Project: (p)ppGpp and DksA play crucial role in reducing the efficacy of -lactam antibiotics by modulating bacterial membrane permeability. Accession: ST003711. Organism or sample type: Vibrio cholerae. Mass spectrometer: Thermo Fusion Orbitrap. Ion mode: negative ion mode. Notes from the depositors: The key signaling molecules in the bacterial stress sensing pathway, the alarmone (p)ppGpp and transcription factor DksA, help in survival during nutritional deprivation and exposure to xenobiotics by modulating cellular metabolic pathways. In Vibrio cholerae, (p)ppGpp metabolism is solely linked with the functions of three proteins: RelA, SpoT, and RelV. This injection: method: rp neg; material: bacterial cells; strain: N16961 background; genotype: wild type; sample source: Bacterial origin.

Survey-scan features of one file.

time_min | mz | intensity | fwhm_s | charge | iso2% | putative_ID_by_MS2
0.70 | 96.9694 | 1.9e6 | 11 | - | - | H2O4P-
0.70 | 171.0063 | 1.7e6 | 9 | 1 | - | C3H8O6P-
0.70 | 259.0226 | 1.6e6 | 9 | 1 | 1 |
0.70 | 204.0045 | 1.5e6 | 5 | 1 | 32 |
0.70 | 266.0049 | 9.8e5 | 5 | - | - |
0.70 | 132.9462 | 7.4e5 | 9 | - | - |
0.70 | 229.0120 | 6.1e5 | 9 | 1 | - | C5H10O8P-
0.70 | 168.9907 | 4.0e5 | 9 | - | - | C3H6O6P-
0.70 | 160.8419 | 2.8e5 | 19 | 1 | 102 |
0.70 | 134.9432 | 2.5e5 | 5 | - | - |
0.70 | 78.9589 | 2.1e5 | 11 | - | - |
0.70 | 268.9835 | 1.6e5 | 7 | - | - |
0.70 | 172.8425 | 1.5e5 | 5 | - | - |
0.70 | 174.8395 | 1.4e5 | 7 | - | - |
0.70 | 219.9785 | 1.4e5 | 5 | - | - |
0.70 | 216.9285 | 1.2e5 | 7 | - | - |
0.70 | 259.8083 | 1.2e5 | 7 | - | - |
0.70 | 257.8113 | 1.2e5 | 7 | - | - |
0.70 | 281.9788 | 9.3e4 | 7 | - | - |
0.70 | 168.0278 | 9.2e4 | 5 | - | - |
0.70 | 287.9868 | 8.4e4 | 5 | - | - |
0.70 | 142.9750 | 6.8e4 | 18 | - | - |
0.70 | 132.0301 | 5.4e4 | 5 | - | - |
0.70 | 176.8366 | 4.6e4 | 7 | - | - |
0.70 | 145.0618 | 4.4e4 | 5 | - | - |
0.70 | 221.9756 | 4.0e4 | 5 | - | - |
0.70 | 214.0334 | 3.8e4 | 7 | - | - |
0.73 | 146.0458 | 2.5e7 | 7 | 1 | 1 | C5H8NO4-
0.73 | 197.8080 | 4.7e6 | 12 | 1 | 48 |
0.73 | 195.8111 | 3.6e6 | 12 | - | - |
0.73 | 128.0352 | 1.6e6 | 7 | - | - |
0.73 | 244.0229 | 1.5e6 | 7 | - | - | C5H11NO8P-
0.73 | 215.0328 | 1.3e6 | 7 | 1 | 32 |
0.73 | 102.0559 | 7.9e5 | 7 | - | - |
0.73 | 245.0433 | 6.1e5 | 7 | - | - | C6H14O8P-
0.73 | 201.8020 | 5.0e5 | 9 | 1 | 8 |
0.73 | 194.9466 | 5.0e5 | 7 | - | - |
0.73 | 237.0617 | 3.9e5 | 5 | 1 | - |
0.73 | 176.9359 | 2.6e5 | 7 | - | - |
0.73 | 193.8157 | 2.1e5 | 11 | - | - |
0.73 | 300.0491 | 1.8e5 | 7 | - | - |
0.73 | 356.9995 | 1.7e5 | 7 | - | - | C6H15O13P2-
0.73 | 184.9857 | 1.4e5 | 18 | - | - | C3H6O7P-
0.73 | 196.8114 | 8.1e4 | 11 | - | - |
0.73 | 306.8877 | 6.2e4 | 7 | - | - |
0.73 | 326.9890 | 6.2e4 | 7 | - | - |
0.73 | 266.9678 | 5.5e4 | 7 | - | - |
0.76 | 213.0170 | 2.9e5 | 7 | - | - | C5H10O7P-
0.76 | 179.0561 | 1.0e5 | 9 | - | - |
0.76 | 126.9049 | 6.7e4 | 7 | - | - |
0.76 | 385.0656 | 3.8e4 | 7 | - | - |
0.79 | 377.0858 | 1.4e6 | 7 | 1 | 30 |
0.79 | 606.0746 | 6.4e5 | 12 | 1 | 4 |
0.79 | 256.0595 | 3.9e5 | 7 | 1 | 35 |
0.79 | 173.0567 | 2.2e5 | 5 | - | - |
0.79 | 233.0780 | 2.2e5 | 5 | - | - |
0.79 | 565.0480 | 1.3e5 | 16 | 1 | 5 | Uridine diphosphate glucose, C15H24N2O17P2 [M-H]-
0.79 | 217.8656 | 5.2e4 | 14 | - | - |
0.79 | 402.0111 | 4.3e4 | 9 | - | - |
0.79 | 437.0416 | 3.7e4 | 7 | - | - |
0.79 | 161.0455 | 3.6e4 | 9 | - | - |
0.82 | 322.0448 | 1.3e6 | 7 | 1 | - |
0.82 | 387.1146 | 6.7e5 | 7 | 1 | - |
0.82 | 160.0614 | 4.7e5 | 5 | - | - |
0.82 | 549.1675 | 4.3e5 | 5 | 1 | - |
0.82 | 539.1387 | 3.1e5 | 5 | - | - |
0.82 | 177.0404 | 2.3e5 | 7 | - | - |
0.82 | 187.1088 | 2.3e5 | 5 | - | - |
0.82 | 701.1917 | 2.0e5 | 5 | 1 | 28 |
0.82 | 341.1091 | 1.9e5 | 7 | - | - |
0.82 | 426.0224 | 1.7e5 | 19 | - | - |
0.82 | 105.0192 | 1.2e5 | 7 | - | - |
0.82 | 231.0988 | 1.1e5 | 5 | - | - |
0.82 | 425.0809 | 9.9e4 | 5 | - | - |
0.82 | 266.0883 | 9.9e4 | 7 | - | - |
0.82 | 665.2150 | 6.7e4 | 7 | - | - |
0.82 | 863.2449 | 5.2e4 | 5 | - | - |
0.82 | 420.0218 | 4.9e4 | 5 | - | - |
0.82 | 404.1048 | 4.8e4 | 7 | - | - |
0.82 | 601.1395 | 4.3e4 | 7 | - | - |
0.82 | 343.9951 | 3.9e4 | 9 | - | - |
0.85 | 323.0288 | 1.9e6 | 7 | - | - |
0.85 | 558.0646 | 1.4e6 | 11 | 1 | 3 | C15H22N5O14P2-
0.85 | 116.9284 | 4.7e5 | 179 | - | - |
0.85 | 205.8397 | 3.2e5 | 14 | 1 | 89 |
0.85 | 245.1144 | 2.5e5 | 5 | - | - |
0.85 | 711.2205 | 2.3e5 | 7 | 1 | - |
0.85 | 618.0859 | 1.6e5 | 9 | 1 | - | C17H26N5O16P2-
0.85 | 209.8338 | 9.9e4 | 14 | - | - |
0.85 | 225.8974 | 9.2e4 | 14 | - | - |
0.85 | 215.8685 | 7.3e4 | 14 | - | - |
0.85 | 117.9285 | 6.2e4 | 21 | - | - |
0.85 | 687.1073 | 5.9e4 | 7 | - | - |
0.85 | 227.1039 | 4.7e4 | 5 | - | - |
0.85 | 580.0467 | 4.4e4 | 12 | - | - |
0.85 | 161.8498 | 4.1e4 | 12 | - | - |
0.85 | 163.8469 | 4.1e4 | 12 | - | - |
0.85 | 588.0753 | 3.6e4 | 9 | - | - |
0.85 | 827.2681 | 3.6e4 | 7 | - | - |
0.88 | 155.0097 | 1.2e6 | 7 | 1 | 1 | C5H3N2O4-
0.88 | 111.0198 | 5.9e5 | 9 | 1 | - |
0.88 | 87.0086 | 1.4e5 | 19 | - | - |
0.88 | 102.9567 | 6.6e4 | 14 | - | - |
0.88 | 317.8486 | 5.4e4 | 5 | - | - |
0.88 | 315.8515 | 4.3e4 | 7 | - | - |
0.91 | 255.8222 | 2.6e5 | 12 | - | - |
0.91 | 190.9729 | 1.0e5 | 9 | - | - |
0.91 | 221.9025 | 9.9e4 | 11 | - | - |
0.91 | 259.8163 | 8.2e4 | 12 | - | - |
0.91 | 293.8560 | 5.7e4 | 11 | - | - |
0.91 | 295.8529 | 5.0e4 | 11 | - | - |
0.94 | 257.8193 | 2.7e5 | 12 | - | - |
0.94 | 257.8792 | 1.7e5 | 11 | 1 | 63 |
0.94 | 338.9889 | 1.6e5 | 62 | 1 | - | C6H13O12P2-
0.94 | 289.0179 | 1.1e5 | 9 | - | - |
0.94 | 217.9919 | 5.1e4 | 11 | - | - |
0.97 | 133.0141 | 4.3e6 | 12 | 1 | 1 | C4H5O5-
0.97 | 115.0035 | 3.5e5 | 12 | 1 | - |
0.97 | 231.9316 | 1.5e5 | 21 | 1 | - |
0.97 | 201.0017 | 7.0e4 | 11 | - | - |
0.97 | 232.9393 | 5.6e4 | 11 | - | - |
0.97 | 187.9415 | 3.9e4 | 14 | - | - |
1.00 | 301.0179 | 7.5e4 | 9 | - | - |
1.00 | 457.0504 | 6.0e4 | 11 | 1 | - |
1.00 | 191.0197 | 6.0e4 | 12 | - | - |
1.03 | 269.8792 | 5.8e4 | 12 | - | - |
1.03 | 271.8763 | 3.8e4 | 14 | - | - |
1.03 | 469.0503 | 3.7e4 | 9 | - | - |
1.05 | 112.9854 | 1.7e6 | 9 | 1 | - |
1.05 | 460.2052 | 6.4e4 | 9 | 1 | - |
1.05 | 239.9875 | 5.4e4 | 11 | - | - |
1.05 | 68.9956 | 4.7e4 | 9 | - | - |
1.08 | 245.1144 | 1.7e5 | 9 | 1 | - | C10H17N2O5-
1.08 | 289.9369 | 7.7e4 | 14 | 1 | - |
1.08 | 213.0017 | 7.6e4 | 14 | 1 | - | C6H6NaO7-
1.08 | 227.1038 | 3.7e4 | 9 | - | - |
1.11 | 145.0141 | 3.0e6 | 14 | 1 | 1 | C5H5O5-
1.11 | 101.0242 | 8.4e5 | 14 | 1 | 1 |
1.11 | 166.9961 | 1.2e5 | 14 | 1 | - |
1.11 | 313.0179 | 6.1e4 | 11 | 1 | - |
1.11 | 229.9919 | 5.5e4 | 11 | - | - |
1.11 | 244.9393 | 5.0e4 | 14 | - | - |
1.14 | 492.0775 | 1.5e5 | 9 | 1 | - | C15H19N5O12P-
1.14 | 146.0821 | 9.2e4 | 9 | 1 | - |
1.14 | 267.0182 | 6.6e4 | 18 | 1 | - | C8H11O8S-
1.14 | 514.0595 | 5.3e4 | 11 | 1 | - |
1.14 | 306.0499 | 5.1e4 | 11 | 1 | - |
1.14 | 134.0471 | 4.2e4 | 133 | - | - |
1.17 | 346.0560 | 5.1e6 | 16 | 1 | 1 |
1.17 | 414.0434 | 2.5e5 | 18 | 1 | - | C11H14N5NaO9P-
1.17 | 150.0420 | 1.5e5 | 9 | - | - |
1.17 | 693.1193 | 1.0e5 | 7 | 1 | - | C20H27N10O14P2-
1.17 | 347.0531 | 7.8e4 | 18 | - | - |
1.17 | 444.9730 | 6.3e4 | 18 | - | - |
1.17 | 404.0146 | 4.2e4 | 18 | - | - |
1.17 | 445.9815 | 3.8e4 | 18 | - | - |
1.17 | 409.0517 | 3.8e4 | 16 | - | - |
1.17 | 347.0401 | 3.7e4 | 9 | - | - |
1.20 | 362.0509 | 8.6e5 | 7 | 1 | 2 |
1.20 | 267.0723 | 7.5e4 | 9 | - | - | C9H15O9-
1.20 | 215.0674 | 7.0e4 | 12 | - | - |
1.23 | 132.8677 | 4.3e4 | 27 | - | - |
1.29 | 89.0242 | 1.1e6 | 9 | 1 | - |
1.29 | 157.0117 | 1.4e5 | 9 | - | - |
1.29 | 96.9599 | 1.3e5 | 182 | - | - |
1.29 | 233.9469 | 7.7e4 | 9 | - | - |
1.29 | 174.0019 | 4.3e4 | 9 | - | - |
1.29 | 117.9285 | 4.1e4 | 62 | - | - |
1.32 | 174.0407 | 8.7e4 | 12 | 1 | - |
1.32 | 129.9756 | 4.9e4 | 7 | - | - |
1.38 | 306.0767 | 6.7e4 | 14 | 1 | - |
1.38 | 678.0958 | 6.2e4 | 16 | 1 | - | C20H30N3O19P2-
1.38 | 115.0035 | 4.0e4 | 14 | - | - |
1.38 | 146.9232 | 3.8e4 | 46 | - | - |
1.41 | 122.0246 | 6.0e5 | 11 | 1 | - |
1.41 | 190.0121 | 1.3e5 | 11 | - | - | C7H5NNaO4-
1.41 | 207.0024 | 7.3e4 | 11 | 1 | - |
1.44 | 147.0297 | 4.2e5 | 11 | 1 | - |
1.44 | 129.0192 | 8.7e4 | 11 | 1 | - |
1.44 | 117.0192 | 3.7e4 | 39 | - | - |
1.47 | 207.9312 | 2.3e5 | 179 | - | - |
1.53 | 190.9284 | 1.4e5 | 48 | - | - |
1.56 | 192.9288 | 5.4e4 | 60 | - | - |
1.59 | 156.0301 | 4.3e4 | 12 | - | - |
1.62 | 191.0197 | 1.3e6 | 14 | 1 | 2 | Citric acid, C6H8O7 [M-H]-
1.62 | 289.9369 | 1.4e5 | 14 | 1 | - |
1.62 | 111.0086 | 6.2e4 | 14 | - | - |
1.62 | 267.0723 | 5.9e4 | 11 | 1 | - |
1.62 | 132.8677 | 4.5e4 | 30 | - | - |
1.62 | 259.0073 | 4.1e4 | 14 | - | - |
1.62 | 217.8656 | 3.9e4 | 21 | - | - |
1.62 | 243.8995 | 3.7e4 | 19 | - | - |
1.73 | 145.9307 | 1.4e5 | 232 | 1 | - |
1.76 | 135.0311 | 9.3e5 | 11 | 1 | - | C5H3N4O-
1.76 | 203.0187 | 5.3e4 | 9 | - | - | C6H4N4NaO3-
1.79 | 235.9262 | 5.1e5 | 226 | - | - |
1.79 | 128.0352 | 3.4e5 | 12 | 1 | - |
1.79 | 215.8685 | 6.8e4 | 48 | - | - |
1.79 | 239.9031 | 6.0e4 | 198 | - | - |
1.79 | 285.9087 | 5.4e4 | 223 | - | - |
